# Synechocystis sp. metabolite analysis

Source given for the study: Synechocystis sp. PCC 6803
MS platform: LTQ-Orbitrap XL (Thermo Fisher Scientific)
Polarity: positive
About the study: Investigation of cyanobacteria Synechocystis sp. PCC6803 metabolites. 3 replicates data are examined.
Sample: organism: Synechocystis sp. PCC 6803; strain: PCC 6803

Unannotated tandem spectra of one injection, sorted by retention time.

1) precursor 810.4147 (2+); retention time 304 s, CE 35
# big peaks, above 30% of base peak
679.840; 680.341; 736.382; 736.882; 810.415; 1164.591
# mid-size peaks, 5-30%
665.842; 666.343; 666.845; 680.842; 722.384; 722.886; 737.384; 787.905; 788.406; 994.486; 1065.522; 1066.525; 1165.595; 1166.599; 1221.613; 1222.617

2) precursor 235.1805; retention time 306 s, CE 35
# big peaks, above 30% of base peak
86.096; 235.180

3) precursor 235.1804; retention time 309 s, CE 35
# big peaks, above 30% of base peak
86.096; 235.180

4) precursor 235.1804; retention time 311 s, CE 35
# big peaks, above 30% of base peak
86.096; 235.180

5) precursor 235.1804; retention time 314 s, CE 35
# big peaks, above 30% of base peak
86.096; 235.180

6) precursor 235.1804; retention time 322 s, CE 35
# big peaks, above 30% of base peak
86.096; 235.180

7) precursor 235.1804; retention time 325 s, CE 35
# big peaks, above 30% of base peak
86.096; 235.180

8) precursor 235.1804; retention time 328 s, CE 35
# big peaks, above 30% of base peak
86.096; 235.180

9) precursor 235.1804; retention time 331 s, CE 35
# big peaks, above 30% of base peak
86.096; 235.180

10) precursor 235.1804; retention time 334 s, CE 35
# big peaks, above 30% of base peak
86.096; 235.180

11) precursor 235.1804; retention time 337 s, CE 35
# big peaks, above 30% of base peak
86.096; 235.180

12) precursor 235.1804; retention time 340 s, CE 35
# big peaks, above 30% of base peak
86.096; 235.180

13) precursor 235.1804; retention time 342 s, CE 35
# big peaks, above 30% of base peak
86.096; 235.180

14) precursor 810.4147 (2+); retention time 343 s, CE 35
# big peaks, above 30% of base peak
609.281; 679.840; 680.342; 736.382; 736.883; 1164.591
# mid-size peaks, 5-30%
665.842; 666.344; 666.846; 680.842; 722.385; 722.886; 737.385; 787.905; 788.406; 994.487; 1065.524; 1066.525; 1165.595; 1166.598; 1221.612; 1222.618

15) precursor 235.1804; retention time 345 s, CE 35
# big peaks, above 30% of base peak
86.096; 235.180

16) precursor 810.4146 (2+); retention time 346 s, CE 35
# big peaks, above 30% of base peak
609.281; 679.840; 680.342; 736.382; 736.883; 1164.591
# mid-size peaks, 5-30%
665.842; 666.344; 666.846; 680.842; 722.385; 722.886; 737.385; 787.905; 788.406; 994.486; 1065.522; 1066.526; 1165.595; 1166.598; 1221.614; 1222.617

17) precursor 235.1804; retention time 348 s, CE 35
# big peaks, above 30% of base peak
86.096
# mid-size peaks, 5-30%
235.180

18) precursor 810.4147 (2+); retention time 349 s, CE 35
# big peaks, above 30% of base peak
609.281; 679.840; 680.342; 736.382; 736.883; 1164.591
# mid-size peaks, 5-30%
665.842; 666.343; 666.847; 680.842; 722.385; 722.886; 737.385; 787.905; 788.407; 994.487; 1065.523; 1066.526; 1165.596; 1166.597; 1221.614; 1222.618

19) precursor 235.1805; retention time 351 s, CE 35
# big peaks, above 30% of base peak
86.096; 235.180

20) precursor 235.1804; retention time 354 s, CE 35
# big peaks, above 30% of base peak
86.096; 235.180

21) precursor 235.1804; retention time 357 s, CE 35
# big peaks, above 30% of base peak
86.096; 235.180

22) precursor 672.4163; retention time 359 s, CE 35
# big peaks, above 30% of base peak
235.180

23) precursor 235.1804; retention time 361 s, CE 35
# big peaks, above 30% of base peak
86.096; 235.180

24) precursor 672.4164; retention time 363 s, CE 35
# big peaks, above 30% of base peak
235.180

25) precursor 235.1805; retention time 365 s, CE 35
# big peaks, above 30% of base peak
86.096; 235.180

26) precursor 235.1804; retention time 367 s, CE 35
# big peaks, above 30% of base peak
86.096; 235.180

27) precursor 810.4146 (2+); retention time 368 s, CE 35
# big peaks, above 30% of base peak
679.840; 680.341; 736.382; 736.882; 810.415; 1164.591
# mid-size peaks, 5-30%
665.842; 666.343; 666.845; 680.842; 722.384; 722.886; 737.384; 787.905; 788.406; 793.394; 994.487; 1065.522; 1066.525; 1165.595; 1221.613; 1222.617

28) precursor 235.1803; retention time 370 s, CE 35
# big peaks, above 30% of base peak
86.096; 235.180

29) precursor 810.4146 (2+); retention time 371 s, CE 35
# big peaks, above 30% of base peak
609.281; 679.840; 680.341; 736.382; 736.883
# mid-size peaks, 5-30%
665.842; 666.343; 666.846; 680.842; 722.384; 722.886; 737.385; 787.904; 788.406; 793.393; 994.486; 1065.523; 1066.527; 1164.591; 1165.596; 1221.613; 1222.617

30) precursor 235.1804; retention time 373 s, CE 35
# big peaks, above 30% of base peak
86.096; 235.180

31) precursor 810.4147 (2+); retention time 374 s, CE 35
# big peaks, above 30% of base peak
609.281; 679.840; 680.342; 736.382; 736.882; 1164.591
# mid-size peaks, 5-30%
665.842; 666.344; 666.846; 680.842; 722.384; 722.886; 737.385; 787.905; 788.406; 793.392; 994.487; 1065.523; 1066.525; 1165.596; 1221.612; 1222.617

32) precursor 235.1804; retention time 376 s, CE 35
# big peaks, above 30% of base peak
86.096; 235.180

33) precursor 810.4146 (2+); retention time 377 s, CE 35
# big peaks, above 30% of base peak
609.281; 679.840; 680.342; 736.382; 736.883; 1164.591
# mid-size peaks, 5-30%
665.842; 666.343; 666.845; 680.842; 722.384; 722.886; 737.385; 787.905; 788.406; 994.487; 1065.523; 1066.526; 1165.596; 1166.598; 1221.612; 1222.618

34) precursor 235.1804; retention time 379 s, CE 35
# big peaks, above 30% of base peak
86.096; 235.180

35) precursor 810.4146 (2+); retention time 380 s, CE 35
# big peaks, above 30% of base peak
609.281; 679.840; 680.342; 736.382; 736.883; 1164.591
# mid-size peaks, 5-30%
665.842; 666.343; 666.846; 680.842; 722.385; 722.886; 737.385; 787.905; 788.406; 994.486; 1065.523; 1066.526; 1165.596; 1166.599; 1221.614; 1222.618

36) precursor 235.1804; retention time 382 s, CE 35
# big peaks, above 30% of base peak
86.096; 235.180

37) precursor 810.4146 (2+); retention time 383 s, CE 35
# big peaks, above 30% of base peak
609.281; 679.840; 680.341; 736.382; 736.883
# mid-size peaks, 5-30%
665.842; 666.344; 666.846; 680.842; 722.384; 722.886; 737.385; 787.905; 788.406; 793.394; 994.487; 1065.523; 1066.525; 1164.591; 1165.596; 1221.613; 1222.617

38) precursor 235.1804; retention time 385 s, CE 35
# big peaks, above 30% of base peak
86.096; 235.180

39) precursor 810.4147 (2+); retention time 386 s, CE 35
# big peaks, above 30% of base peak
609.281; 679.840; 680.342; 736.382; 736.883
# mid-size peaks, 5-30%
665.842; 666.344; 666.845; 680.842; 722.385; 722.886; 737.385; 787.905; 788.406; 793.393; 994.487; 1065.522; 1066.525; 1164.591; 1165.596; 1221.613; 1222.618

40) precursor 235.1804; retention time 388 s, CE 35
# big peaks, above 30% of base peak
86.096; 235.180

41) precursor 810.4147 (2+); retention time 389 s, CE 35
# big peaks, above 30% of base peak
609.281; 679.840; 680.342; 736.382; 736.883; 1164.591
# mid-size peaks, 5-30%
665.842; 666.344; 666.845; 680.842; 722.384; 722.886; 737.384; 787.905; 788.406; 793.393; 994.488; 1065.523; 1066.526; 1165.596; 1221.613; 1222.618

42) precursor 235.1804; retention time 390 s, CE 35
# big peaks, above 30% of base peak
86.096; 235.180

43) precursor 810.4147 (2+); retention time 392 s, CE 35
# big peaks, above 30% of base peak
609.281; 679.840; 680.342; 736.382; 736.883; 1164.591
# mid-size peaks, 5-30%
665.842; 666.344; 666.845; 680.842; 722.384; 722.886; 737.385; 787.905; 788.406; 994.487; 1065.523; 1066.526; 1165.596; 1166.598; 1221.613; 1222.618

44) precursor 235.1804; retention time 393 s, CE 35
# big peaks, above 30% of base peak
86.096; 235.180

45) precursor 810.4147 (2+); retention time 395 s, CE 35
# big peaks, above 30% of base peak
609.281; 679.840; 680.341; 736.382; 736.882; 1164.591
# mid-size peaks, 5-30%
665.842; 666.344; 666.845; 680.842; 722.384; 722.886; 737.385; 787.905; 788.406; 994.487; 1065.523; 1066.526; 1165.595; 1166.599; 1221.613; 1222.618

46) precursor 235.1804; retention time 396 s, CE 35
# big peaks, above 30% of base peak
86.096; 235.180

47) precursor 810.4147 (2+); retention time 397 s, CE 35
# big peaks, above 30% of base peak
609.281; 679.840; 680.342; 736.382; 736.883; 1164.592
# mid-size peaks, 5-30%
665.842; 666.344; 666.846; 680.842; 722.384; 722.886; 737.385; 787.905; 788.406; 994.485; 1065.523; 1066.527; 1165.596; 1166.599; 1221.613; 1222.617

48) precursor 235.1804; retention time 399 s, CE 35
# big peaks, above 30% of base peak
86.096; 235.180

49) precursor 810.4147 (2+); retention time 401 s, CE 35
# big peaks, above 30% of base peak
609.281; 679.840; 680.341; 736.382; 736.883; 1164.591
# mid-size peaks, 5-30%
665.842; 666.343; 666.846; 680.842; 722.384; 722.886; 737.385; 787.905; 788.406; 793.393; 994.488; 1065.523; 1066.526; 1165.595; 1221.613; 1222.616

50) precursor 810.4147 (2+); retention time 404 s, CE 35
# big peaks, above 30% of base peak
609.281; 665.842; 679.840; 680.342; 736.382; 736.883; 737.385; 1164.591
# mid-size peaks, 5-30%
666.344; 666.846; 680.842; 722.385; 722.887; 787.905; 788.407; 994.486; 1065.523; 1066.526; 1165.596; 1166.599; 1221.614; 1222.617

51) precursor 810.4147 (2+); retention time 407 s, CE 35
# big peaks, above 30% of base peak
609.281; 679.840; 680.341; 736.382; 736.882
# mid-size peaks, 5-30%
665.842; 666.343; 680.842; 722.384; 722.886; 737.384; 787.904; 788.406; 1065.523; 1066.526; 1164.591; 1165.595; 1221.613; 1222.617
# small peaks, below 5%
666.845; 793.394; 994.486

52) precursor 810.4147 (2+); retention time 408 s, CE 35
# big peaks, above 30% of base peak
609.281; 679.840; 680.342; 736.382; 736.883; 1164.592
# mid-size peaks, 5-30%
665.842; 666.344; 666.845; 680.842; 722.384; 722.887; 737.385; 787.905; 788.407; 994.487; 1065.524; 1066.526; 1165.596; 1166.600; 1221.613; 1222.618

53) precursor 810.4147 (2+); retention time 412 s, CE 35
# big peaks, above 30% of base peak
609.281; 679.840; 680.342; 736.382; 736.883; 737.385; 1164.591
# mid-size peaks, 5-30%
665.842; 666.343; 666.846; 680.842; 722.384; 722.886; 787.905; 788.406; 994.487; 1065.523; 1066.526; 1165.596; 1166.599; 1221.613; 1222.618

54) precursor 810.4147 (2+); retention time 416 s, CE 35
# big peaks, above 30% of base peak
609.281; 679.840; 680.342; 736.382; 736.883; 1164.592
# mid-size peaks, 5-30%
665.842; 666.344; 666.846; 680.842; 722.385; 722.887; 737.385; 787.905; 788.407; 994.487; 1065.524; 1066.526; 1165.596; 1166.600; 1221.613; 1222.618

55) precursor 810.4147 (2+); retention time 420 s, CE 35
# big peaks, above 30% of base peak
609.281; 679.840; 680.342; 736.382; 736.883; 1164.591
# mid-size peaks, 5-30%
665.842; 666.343; 666.845; 680.842; 722.385; 722.886; 737.385; 787.905; 788.406; 793.393; 994.487; 1065.523; 1066.525; 1165.596; 1221.613; 1222.619

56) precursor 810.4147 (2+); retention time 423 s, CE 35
# big peaks, above 30% of base peak
609.281; 679.840; 680.341; 736.382; 736.883; 1164.591
# mid-size peaks, 5-30%
665.842; 666.343; 666.845; 680.842; 722.384; 722.886; 737.385; 787.904; 788.406; 793.394; 994.488; 1065.523; 1066.525; 1165.596; 1221.613; 1222.617

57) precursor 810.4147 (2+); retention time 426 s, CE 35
# big peaks, above 30% of base peak
609.281; 679.840; 680.342; 736.382; 736.883; 1164.591
# mid-size peaks, 5-30%
665.842; 666.343; 666.845; 680.842; 722.384; 722.886; 737.385; 787.904; 788.406; 793.394; 1065.523; 1066.525; 1165.596; 1166.598; 1221.613; 1222.617

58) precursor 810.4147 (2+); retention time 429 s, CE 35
# big peaks, above 30% of base peak
609.281; 679.840; 680.342; 736.382; 736.883; 1164.592
# mid-size peaks, 5-30%
665.842; 666.344; 666.846; 680.842; 722.384; 722.886; 737.385; 787.905; 788.406; 994.487; 1065.523; 1066.526; 1165.596; 1166.599; 1221.613; 1222.617

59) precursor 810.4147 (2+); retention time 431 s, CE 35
# big peaks, above 30% of base peak
609.281; 679.840; 680.342; 736.382; 736.883; 1164.591
# mid-size peaks, 5-30%
665.842; 666.344; 666.846; 680.842; 722.384; 722.887; 737.385; 787.905; 788.406; 994.487; 1065.523; 1066.527; 1165.596; 1166.598; 1221.613; 1222.617

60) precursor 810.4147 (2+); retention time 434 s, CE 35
# big peaks, above 30% of base peak
609.281; 679.840; 680.341; 736.382; 736.883; 1164.591
# mid-size peaks, 5-30%
665.842; 666.343; 666.845; 680.842; 722.384; 722.886; 737.385; 787.905; 788.406; 793.394; 994.487; 1065.523; 1066.526; 1165.595; 1221.613; 1222.617

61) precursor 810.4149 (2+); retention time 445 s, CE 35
# big peaks, above 30% of base peak
609.281; 665.842; 679.840; 680.342; 736.382; 736.883; 737.385; 1164.591
# mid-size peaks, 5-30%
666.344; 666.846; 680.842; 722.384; 722.886; 787.905; 788.406; 994.487; 1065.523; 1066.526; 1165.596; 1166.599; 1221.613; 1222.617

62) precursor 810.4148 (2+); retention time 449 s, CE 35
# big peaks, above 30% of base peak
609.281; 665.842; 679.840; 680.342; 736.383; 736.883; 737.385; 1164.592
# mid-size peaks, 5-30%
666.344; 666.846; 680.842; 722.385; 722.886; 787.905; 788.406; 994.487; 1065.523; 1066.526; 1165.596; 1166.600; 1221.613; 1222.618

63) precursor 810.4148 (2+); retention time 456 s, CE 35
# big peaks, above 30% of base peak
609.281; 679.840; 680.342; 736.382; 736.883; 1164.592
# mid-size peaks, 5-30%
665.843; 666.344; 666.846; 680.843; 722.384; 722.886; 737.385; 787.905; 788.406; 994.487; 1065.523; 1066.526; 1165.596; 1166.599; 1221.613; 1222.618
